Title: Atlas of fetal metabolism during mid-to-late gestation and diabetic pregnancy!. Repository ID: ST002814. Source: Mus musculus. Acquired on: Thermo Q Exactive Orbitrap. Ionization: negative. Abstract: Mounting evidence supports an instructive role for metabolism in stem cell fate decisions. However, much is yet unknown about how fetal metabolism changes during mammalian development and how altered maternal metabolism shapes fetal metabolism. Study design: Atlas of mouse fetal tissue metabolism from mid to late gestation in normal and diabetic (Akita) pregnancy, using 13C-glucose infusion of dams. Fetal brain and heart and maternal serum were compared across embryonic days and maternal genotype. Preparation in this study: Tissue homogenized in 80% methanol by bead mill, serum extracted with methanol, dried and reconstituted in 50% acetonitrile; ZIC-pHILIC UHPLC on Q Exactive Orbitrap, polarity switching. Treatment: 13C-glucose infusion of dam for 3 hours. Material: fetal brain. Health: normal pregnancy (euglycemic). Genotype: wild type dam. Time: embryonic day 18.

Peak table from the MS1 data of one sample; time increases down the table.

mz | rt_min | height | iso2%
182.9554 | 3.10 | 6.6e4 | -
255.0871 | 3.10 | 3.7e4 | -
266.0090 | 3.10 | 2.1e4 | -
182.9963 | 3.10 | 2.0e4 | -
292.1385 | 3.10 | 1.6e4 | -
225.0751 | 3.10 | 1.3e4 | -
72.9680 | 3.10 | 1.1e4 | -
261.0421 | 3.10 | 1.0e4 | -
149.0449 | 3.15 | 5.0e4 | -
163.0696 | 3.15 | 4.3e4 | -
281.0875 | 3.15 | 2.1e4 | -
136.9894 | 3.15 | 1.9e4 | -
325.1054 | 3.15 | 1.5e4 | -
230.1379 | 3.15 | 1.4e4 | -
452.1731 | 3.15 | 1.2e4 | -
134.9711 | 3.15 | 1.1e4 | -
263.0692 | 3.15 | 9.8e3 | -
109.0389 | 3.15 | 9.0e3 | -
491.9879 | 3.15 | 8.9e3 | -
218.1345 | 3.20 | 3.8e4 | -
182.0442 | 3.20 | 2.3e4 | -
219.0994 | 3.20 | 2.3e4 | -
182.9399 | 3.20 | 1.5e4 | -
100.0386 | 3.20 | 1.5e4 | -
314.1337 | 3.20 | 1.4e4 | -
157.0598 | 3.20 | 1.4e4 | -
436.1115 | 3.20 | 8.8e3 | -
392.0662 | 3.26 | 9.9e4 | -
163.0163 | 3.26 | 8.4e4 | -
309.1107 | 3.26 | 5.3e4 | -
146.0802 | 3.26 | 4.0e4 | -
254.0785 | 3.26 | 2.6e4 | -
298.9116 | 3.26 | 2.5e4 | -
310.1138 | 3.26 | 2.5e4 | -
218.1158 | 3.26 | 2.0e4 | -
278.0396 | 3.26 | 1.4e4 | -
195.0314 | 3.26 | 1.3e4 | -
254.0686 | 3.26 | 1.2e4 | -
237.0534 | 3.26 | 1.1e4 | -
189.1297 | 3.26 | 1.0e4 | -
662.2566 | 3.26 | 1.0e4 | -
429.1883 | 3.31 | 1.3e5 | -
215.0655 | 3.31 | 8.1e4 | 16
262.0656 | 3.31 | 7.8e4 | -
182.8964 | 3.31 | 5.5e4 | -
451.1703 | 3.31 | 5.1e4 | -
198.9524 | 3.31 | 5.0e4 | -
459.1931 | 3.31 | 4.4e4 | -
179.0332 | 3.31 | 3.0e4 | -
256.0575 | 3.31 | 2.8e4 | -
258.9193 | 3.31 | 2.8e4 | -
276.9299 | 3.31 | 2.6e4 | -
407.1442 | 3.31 | 1.9e4 | -
136.0055 | 3.31 | 1.7e4 | -
184.8925 | 3.31 | 1.7e4 | -
445.1970 | 3.31 | 1.6e4 | -
481.1747 | 3.31 | 1.6e4 | -
259.0127 | 3.31 | 1.5e4 | -
128.9399 | 3.31 | 1.2e4 | -
212.0004 | 3.37 | 8.3e4 | -
132.0106 | 3.37 | 6.0e4 | -
266.0878 | 3.37 | 5.6e4 | -
218.0906 | 3.37 | 5.5e4 | -
218.1382 | 3.37 | 4.7e4 | -
400.0517 | 3.37 | 3.7e4 | -
257.0762 | 3.37 | 2.9e4 | -
485.1969 | 3.37 | 2.9e4 | -
218.0692 | 3.37 | 2.8e4 | -
207.0857 | 3.37 | 2.5e4 | -
346.0470 | 3.37 | 1.8e4 | -
392.1172 | 3.37 | 1.7e4 | -
208.0269 | 3.37 | 1.7e4 | -
640.2750 | 3.37 | 1.2e4 | -
218.1198 | 3.37 | 1.2e4 | -
288.0696 | 3.37 | 1.1e4 | -
185.0550 | 3.37 | 1.1e4 | -
226.9521 | 3.37 | 1.0e4 | -
281.0972 | 3.42 | 1.4e5 | -
188.0545 | 3.42 | 7.3e4 | -
90.0170 | 3.42 | 7.3e4 | -
322.0750 | 3.42 | 6.8e4 | -
144.0282 | 3.42 | 5.8e4 | -
218.0929 | 3.42 | 4.1e4 | -
456.2323 | 3.42 | 3.0e4 | -
321.0786 | 3.42 | 2.1e4 | -
236.0030 | 3.42 | 1.7e4 | -
244.1284 | 3.42 | 1.6e4 | -
218.0580 | 3.42 | 1.6e4 | -
105.0175 | 3.42 | 9.0e3 | -
180.0317 | 3.47 | 1.3e5 | -
88.0386 | 3.47 | 6.9e4 | -
180.0396 | 3.47 | 6.2e4 | -
243.0791 | 3.47 | 2.5e4 | -
218.0760 | 3.47 | 1.8e4 | -
218.1232 | 3.47 | 1.7e4 | -
221.0282 | 3.47 | 1.4e4 | -
200.0014 | 3.47 | 1.3e4 | -
173.0911 | 3.47 | 1.3e4 | -
218.0843 | 3.47 | 1.1e4 | -
243.1333 | 3.53 | 4.6e4 | -
167.0137 | 3.53 | 2.8e4 | -
344.1440 | 3.53 | 1.6e4 | -
133.0591 | 3.53 | 1.6e4 | -
120.9946 | 3.53 | 1.3e4 | -
71.0482 | 3.53 | 9.5e3 | -
164.0004 | 3.58 | 2.0e5 | -
408.1123 | 3.58 | 7.2e4 | -
190.0053 | 3.58 | 4.3e4 | -
110.9738 | 3.58 | 3.8e4 | -
185.0117 | 3.58 | 3.0e4 | -
430.0938 | 3.58 | 2.9e4 | -
112.0385 | 3.58 | 2.5e4 | -
250.9767 | 3.58 | 2.1e4 | -
422.0714 | 3.58 | 2.0e4 | -
178.9921 | 3.58 | 1.7e4 | -
192.0768 | 3.58 | 1.5e4 | -
225.0859 | 3.58 | 1.4e4 | -
244.0981 | 3.58 | 1.3e4 | -
138.9993 | 3.58 | 1.2e4 | -
379.0130 | 3.64 | 2.0e5 | -
210.9843 | 3.64 | 7.2e4 | -
400.0892 | 3.64 | 6.3e4 | -
144.0646 | 3.64 | 4.5e4 | -
407.1080 | 3.64 | 3.5e4 | -
256.0921 | 3.64 | 2.6e4 | -
370.9527 | 3.64 | 2.0e4 | -
443.9540 | 3.64 | 1.7e4 | -
489.0992 | 3.64 | 1.6e4 | -
400.9945 | 3.64 | 1.5e4 | -
215.1271 | 3.64 | 1.2e4 | -
122.0705 | 3.64 | 1.2e4 | -
152.9786 | 3.64 | 9.6e3 | -
187.9980 | 3.69 | 1.7e5 | -
377.1033 | 3.69 | 1.2e5 | -
355.0230 | 3.69 | 6.7e4 | -
190.0161 | 3.69 | 6.3e4 | -
166.0234 | 3.69 | 6.2e4 | -
182.9893 | 3.69 | 5.6e4 | -
394.0900 | 3.69 | 5.2e4 | -
193.0802 | 3.69 | 5.0e4 | -
306.0246 | 3.69 | 3.9e4 | -
378.0087 | 3.69 | 3.5e4 | -
355.0589 | 3.69 | 3.2e4 | -
333.0411 | 3.69 | 2.9e4 | -
174.0541 | 3.69 | 2.6e4 | -
166.0263 | 3.69 | 2.2e4 | -
165.9866 | 3.69 | 2.2e4 | -
249.9986 | 3.69 | 2.1e4 | -
371.0321 | 3.69 | 2.1e4 | -
170.0187 | 3.69 | 1.9e4 | -
461.9644 | 3.69 | 1.7e4 | -
77.0128 | 3.69 | 1.7e4 | -
383.1107 | 3.69 | 1.4e4 | -
123.0545 | 3.69 | 1.1e4 | -
142.9942 | 3.69 | 1.1e4 | -
167.0155 | 3.74 | 5.4e4 | -
227.9905 | 3.74 | 4.9e4 | -
183.0292 | 3.74 | 4.9e4 | -
105.0449 | 3.74 | 4.6e4 | -
142.0490 | 3.74 | 4.2e4 | -
111.0069 | 3.74 | 4.1e4 | -
100.0022 | 3.74 | 3.8e4 | -
72.9914 | 3.74 | 2.8e4 | -
202.0703 | 3.74 | 2.8e4 | -
340.0321 | 3.74 | 2.8e4 | -
203.1019 | 3.74 | 2.6e4 | -
301.0705 | 3.74 | 2.6e4 | -
181.0252 | 3.74 | 2.5e4 | -
184.9524 | 3.74 | 1.9e4 | -
589.0951 | 3.74 | 1.7e4 | -
293.9624 | 3.74 | 1.6e4 | -
377.0409 | 3.74 | 1.5e4 | -
433.1115 | 3.74 | 1.4e4 | -
208.0597 | 3.74 | 1.2e4 | -
94.9904 | 3.74 | 1.1e4 | -
235.1798 | 3.74 | 1.1e4 | -
204.0317 | 3.74 | 1.0e4 | -
216.0859 | 3.80 | 1.1e5 | -
166.0087 | 3.80 | 6.1e4 | -
166.0101 | 3.80 | 5.4e4 | -
165.9912 | 3.80 | 5.3e4 | -
298.1041 | 3.80 | 4.4e4 | -
400.1587 | 3.80 | 2.2e4 | -
339.9808 | 3.85 | 8.9e4 | -
182.9542 | 3.85 | 6.5e4 | -
147.0643 | 3.85 | 3.8e4 | -
251.0769 | 3.85 | 3.5e4 | -
166.0454 | 3.85 | 3.3e4 | -
379.1697 | 3.85 | 3.0e4 | -
203.0307 | 3.85 | 2.9e4 | -
165.9580 | 3.85 | 2.7e4 | -
392.1358 | 3.85 | 2.6e4 | -
166.0300 | 3.90 | 3.6e4 | -
150.0211 | 3.90 | 3.4e4 | -
183.0410 | 3.90 | 2.9e4 | -
74.0230 | 3.90 | 2.7e4 | -
327.0829 | 3.90 | 2.6e4 | -
169.0601 | 3.90 | 2.6e4 | -
248.0523 | 3.90 | 1.8e4 | -
166.0038 | 3.90 | 1.6e4 | -
178.0160 | 3.96 | 1.6e5 | -
350.1070 | 3.96 | 1.2e5 | -
79.9552 | 3.96 | 1.0e5 | -
165.9929 | 3.96 | 5.8e4 | -
250.0738 | 3.96 | 3.5e4 | -
163.0381 | 3.96 | 3.4e4 | -
82.9523 | 3.96 | 2.5e4 | -
167.0519 | 3.96 | 2.4e4 | -
184.9313 | 3.96 | 2.3e4 | -
169.0264 | 3.96 | 1.2e4 | -
106.9418 | 4.01 | 1.7e5 | -
103.9183 | 4.01 | 1.4e5 | -
147.0432 | 4.01 | 8.8e4 | -
462.1701 | 4.01 | 7.5e4 | -
115.0187 | 4.01 | 6.6e4 | -
244.1172 | 4.01 | 3.1e4 | -
201.0557 | 4.01 | 3.1e4 | -
139.0494 | 4.01 | 2.8e4 | -
110.0229 | 4.01 | 2.3e4 | -
166.0597 | 4.01 | 2.1e4 | -
122.0228 | 4.01 | 2.0e4 | -
124.0055 | 4.01 | 1.9e4 | -
180.0696 | 4.01 | 1.6e4 | -
172.1404 | 4.01 | 1.1e4 | -
193.0602 | 4.06 | 2.0e5 | -
92.0096 | 4.06 | 1.3e5 | -
296.0980 | 4.06 | 1.1e5 | -
425.1174 | 4.06 | 9.5e4 | -
192.0645 | 4.06 | 4.8e4 | -
341.0774 | 4.06 | 3.8e4 | -
93.0369 | 4.06 | 3.6e4 | -
270.9738 | 4.06 | 3.6e4 | -
327.0215 | 4.06 | 3.6e4 | -
92.0453 | 4.06 | 3.2e4 | -
440.0951 | 4.06 | 3.1e4 | -
301.1386 | 4.06 | 2.9e4 | -
328.1051 | 4.06 | 2.7e4 | -
258.0774 | 4.06 | 2.7e4 | -
411.1057 | 4.06 | 2.4e4 | -
289.1388 | 4.06 | 1.7e4 | -
89.0180 | 4.12 | 1.6e5 | -
88.9992 | 4.12 | 1.5e5 | -
89.0156 | 4.12 | 1.4e5 | -
92.0564 | 4.12 | 1.3e5 | -
404.1285 | 4.12 | 1.2e5 | -
90.0283 | 4.12 | 1.0e5 | -
92.0385 | 4.12 | 9.2e4 | -
265.0425 | 4.12 | 9.0e4 | -
89.0298 | 4.12 | 8.8e4 | -
79.9553 | 4.12 | 7.0e4 | -
454.1471 | 4.12 | 6.7e4 | -
338.0347 | 4.12 | 3.4e4 | -
327.0426 | 4.12 | 3.0e4 | -
106.0391 | 4.12 | 2.9e4 | -
291.9943 | 4.12 | 2.9e4 | -
235.0806 | 4.12 | 2.9e4 | -
476.1289 | 4.12 | 2.7e4 | -
133.0294 | 4.12 | 2.3e4 | -
192.9962 | 4.12 | 2.0e4 | -
162.0663 | 4.12 | 2.0e4 | -
414.1685 | 4.12 | 1.9e4 | -
312.0090 | 4.12 | 1.5e4 | -
112.0152 | 4.12 | 1.5e4 | -
328.1534 | 4.12 | 1.3e4 | -
224.0206 | 4.17 | 2.1e5 | -
89.0271 | 4.17 | 1.5e5 | -
433.0706 | 4.17 | 1.3e5 | -
328.0432 | 4.17 | 9.3e4 | -
412.1016 | 4.17 | 7.5e4 | -
288.9842 | 4.17 | 7.3e4 | -
90.0030 | 4.17 | 4.9e4 | -
184.9661 | 4.17 | 4.8e4 | -
233.0820 | 4.17 | 3.5e4 | -
166.0761 | 4.17 | 3.0e4 | -
172.0596 | 4.17 | 2.7e4 | -
148.0595 | 4.17 | 2.5e4 | -
267.0580 | 4.17 | 2.2e4 | -
172.0959 | 4.17 | 1.7e4 | -
217.0335 | 4.22 | 1.9e5 | 20
223.0375 | 4.22 | 1.1e5 | -
481.1905 | 4.22 | 4.8e4 | -
110.0341 | 4.22 | 3.8e4 | -
305.0347 | 4.22 | 3.0e4 | -
333.0917 | 4.22 | 2.5e4 | -
487.1284 | 4.22 | 2.2e4 | -
188.0592 | 4.22 | 2.2e4 | -
286.0662 | 4.22 | 1.7e4 | -
178.0704 | 4.22 | 1.4e4 | -
92.0416 | 4.27 | 1.3e5 | -
89.0346 | 4.27 | 1.2e5 | -
413.1651 | 4.27 | 1.0e5 | -
435.0866 | 4.27 | 9.7e4 | -
279.0372 | 4.27 | 8.5e4 | -
89.0358 | 4.27 | 4.9e4 | -
379.0982 | 4.27 | 4.1e4 | -
324.0727 | 4.27 | 3.9e4 | -
278.0687 | 4.27 | 3.0e4 | -
174.0754 | 4.27 | 2.6e4 | -
410.1544 | 4.27 | 2.4e4 | -
80.0100 | 4.27 | 2.3e4 | -
230.1128 | 4.27 | 2.1e4 | -
164.0334 | 4.27 | 1.5e4 | -
157.0112 | 4.33 | 1.2e5 | -
94.0483 | 4.33 | 7.7e4 | -
346.1167 | 4.33 | 6.7e4 | -
174.0388 | 4.33 | 5.4e4 | -
99.0069 | 4.33 | 4.6e4 | -
145.0122 | 4.33 | 4.5e4 | -
242.1017 | 4.33 | 3.5e4 | -
281.0341 | 4.33 | 3.1e4 | -
361.1481 | 4.33 | 2.4e4 | -
130.0668 | 4.33 | 2.2e4 | -
362.1182 | 4.33 | 2.1e4 | -
343.0611 | 4.33 | 2.1e4 | -
142.0853 | 4.33 | 2.0e4 | -
169.0852 | 4.33 | 2.0e4 | -
217.0506 | 4.33 | 2.0e4 | -
287.9881 | 4.33 | 1.9e4 | -
173.9555 | 4.33 | 1.1e4 | -
226.0816 | 4.38 | 1.2e5 | -
298.0219 | 4.38 | 8.0e4 | -
181.0157 | 4.38 | 7.6e4 | -
374.1543 | 4.38 | 7.6e4 | -
92.0237 | 4.38 | 7.1e4 | -
339.0482 | 4.38 | 4.6e4 | -
182.8973 | 4.38 | 3.8e4 | -
130.0897 | 4.38 | 3.5e4 | -
197.0038 | 4.38 | 3.2e4 | -
159.0756 | 4.38 | 2.7e4 | -
305.1348 | 4.38 | 1.9e4 | -
201.0861 | 4.38 | 1.2e4 | -
372.1025 | 4.44 | 1.9e5 | 15
169.0157 | 4.44 | 1.7e5 | -
398.0853 | 4.44 | 4.3e4 | -
231.0969 | 4.44 | 4.1e4 | -
173.9822 | 4.44 | 3.4e4 | -
363.0877 | 4.44 | 2.9e4 | -
235.0376 | 4.44 | 2.5e4 | -
197.0202 | 4.44 | 2.3e4 | -
184.0707 | 4.44 | 2.1e4 | -
151.0381 | 4.44 | 2.0e4 | -
260.1276 | 4.44 | 1.6e4 | -
220.0912 | 4.49 | 1.7e5 | 12
207.0756 | 4.49 | 1.0e5 | -
301.9986 | 4.49 | 3.7e4 | -
149.0433 | 4.49 | 3.7e4 | -
324.1643 | 4.49 | 3.3e4 | -
196.0710 | 4.49 | 3.1e4 | -
281.0971 | 4.49 | 2.9e4 | -
131.0825 | 4.49 | 2.7e4 | -
205.0891 | 4.49 | 2.6e4 | -
158.0803 | 4.49 | 2.5e4 | -
185.0912 | 4.49 | 2.4e4 | -
342.0116 | 4.49 | 2.3e4 | -
202.0152 | 4.49 | 2.1e4 | -
374.1184 | 4.49 | 1.9e4 | -
265.1182 | 4.49 | 1.8e4 | -
153.0000 | 4.49 | 1.4e4 | -
308.0715 | 4.55 | 1.1e5 | -
411.1245 | 4.55 | 6.9e4 | -
270.1002 | 4.55 | 5.5e4 | -
236.9782 | 4.55 | 4.0e4 | -
256.0658 | 4.55 | 2.1e4 | -
128.0494 | 4.55 | 2.1e4 | -
240.1418 | 4.55 | 1.8e4 | -
230.9845 | 4.55 | 1.4e4 | -
236.0031 | 4.60 | 1.6e5 | -
160.0960 | 4.60 | 1.4e5 | -
235.9518 | 4.60 | 7.1e4 | -
273.0746 | 4.60 | 7.0e4 | -
280.0768 | 4.60 | 6.8e4 | -
267.0816 | 4.60 | 6.7e4 | -
348.0889 | 4.60 | 4.8e4 | -
130.0804 | 4.60 | 4.3e4 | -
150.0154 | 4.60 | 3.9e4 | -
213.0109 | 4.60 | 3.7e4 | -
444.1958 | 4.60 | 3.4e4 | -
253.0299 | 4.60 | 2.6e4 | -
300.1182 | 4.60 | 2.6e4 | -
251.0302 | 4.60 | 2.1e4 | -
132.0468 | 4.60 | 2.1e4 | -
204.1135 | 4.60 | 2.0e4 | -
220.0069 | 4.60 | 1.9e4 | -
130.0934 | 4.60 | 1.8e4 | -
201.1114 | 4.60 | 1.6e4 | -
128.0378 | 4.60 | 1.4e4 | -
202.1067 | 4.65 | 1.1e5 | -
158.1167 | 4.65 | 9.2e4 | -
264.1073 | 4.65 | 7.9e4 | 23
182.9364 | 4.65 | 6.1e4 | -
130.0685 | 4.65 | 5.4e4 | -
182.0475 | 4.65 | 3.6e4 | -
339.1208 | 4.65 | 3.5e4 | -
160.1233 | 4.65 | 2.2e4 | -
264.0723 | 4.65 | 2.2e4 | -
142.9942 | 4.65 | 2.1e4 | -
220.1172 | 4.65 | 1.9e4 | -
179.0648 | 4.65 | 1.4e4 | -
272.1068 | 4.65 | 1.3e4 | -
269.2106 | 4.65 | 1.3e4 | -
